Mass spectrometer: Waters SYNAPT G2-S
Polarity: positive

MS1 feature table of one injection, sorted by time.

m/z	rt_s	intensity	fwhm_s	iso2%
145.031	7	6.7e2	23	-
189.047	27	7.3e3	3	-
143.042	27	5.3e3	5	-
147.025	27	1.9e3	5	-
124.036	28	6.2e3	3	-
202.971	28	5.7e3	3	-
126.973	28	4.5e3	3	-
144.992	28	2.6e3	4	-
215.000	28	2.1e3	3	-
125.987	28	6.0e2	5	-
273.145	29	4.3e3	3	-
291.155	29	3.5e3	3	-
347.121	30	6.3e3	3	-
189.160	30	3.8e3	4	-
385.077	31	1.4e3	5	-
395.095	32	1.6e3	5	-
250.092	32	1.2e3	6	-
100.076	32	8.7e2	5	-
141.066	33	8.2e3	7	-
225.123	33	7.3e3	6	-
160.097	33	5.5e3	4	-
689.210	33	3.5e3	6	-
157.061	33	1.6e3	4	-
171.077	34	7.1e3	4	-
110.072	34	5.0e3	4	-
166.084	34	4.8e3	4	-
248.113	34	4.6e3	5	-
152.082	34	4.6e3	4	-
129.103	34	4.2e3	6	-
174.113	34	4.2e3	5	-
102.056	34	3.6e3	4	-
156.077	34	3.2e3	5	-
130.098	34	3.0e3	6	-
125.072	34	2.4e3	5	-
293.063	34	2.0e3	5	-
277.090	34	1.8e3	5	-
244.079	34	8.4e2	7	-
351.068	34	8.4e2	5	-
134.081	34	7.7e2	10	-
206.103	34	7.2e2	7	-
244.166	34	6.1e2	6	-
187.108	35	4.3e3	5	-
239.139	35	3.5e3	3	-
409.075	35	3.3e3	4	-
233.149	35	3.1e3	6	-
260.113	35	3.1e3	3	-
351.177	35	3.0e3	3	-
265.085	35	2.4e3	5	-
333.165	35	2.4e3	4	-
247.129	35	1.9e3	3	-
255.134	35	1.8e3	5	-
112.076	35	1.6e3	4	-
228.098	35	1.6e3	3	-
147.113	35	1.5e3	5	-
176.128	35	1.5e3	6	-
320.146	35	1.4e3	4	-
197.053	35	1.3e3	4	-
159.077	35	1.1e3	5	-
232.118	35	9.8e2	5	-
303.166	35	8.6e2	6	-
356.181	35	6.8e2	6	-
267.134	35	6.7e2	4	-
124.087	37	8.8e3	4	-
166.098	37	7.8e3	4	-
189.087	37	6.8e3	5	-
170.093	37	6.5e3	6	-
128.107	37	5.8e3	4	-
110.060	37	5.7e3	3	-
298.093	37	4.7e3	4	-
194.092	37	3.8e3	4	-
183.113	37	3.0e3	4	-
291.155	37	2.9e3	4	-
101.060	37	2.8e3	7	-
217.068	37	2.1e3	9	-
867.238	37	1.7e3	6	-
140.082	37	1.6e3	5	-
216.098	37	1.6e3	5	-
227.066	37	1.4e3	9	-
242.103	37	1.4e3	3	-
199.108	37	1.3e3	5	-
218.102	37	1.2e3	5	-
363.068	37	1.1e3	4	-
109.077	37	9.0e2	7	-
254.069	37	8.0e2	5	-
851.264	37	7.9e2	4	-
200.127	37	7.3e2	6	-
261.094	37	5.8e2	8	-
217.155	38	5.4e3	5	-
130.123	38	5.3e3	4	-
172.060	38	4.6e3	4	-
268.946	38	3.6e3	6	-
261.145	38	3.6e3	3	-
313.052	38	2.5e3	7	-
343.063	38	1.6e3	4	-
172.108	38	8.9e2	6	-
192.033	38	8.9e2	5	-
288.118	38	8.0e2	6	-
167.093	39	8.0e3	4	-
165.103	39	4.3e3	4	-
250.038	39	4.2e3	7	-
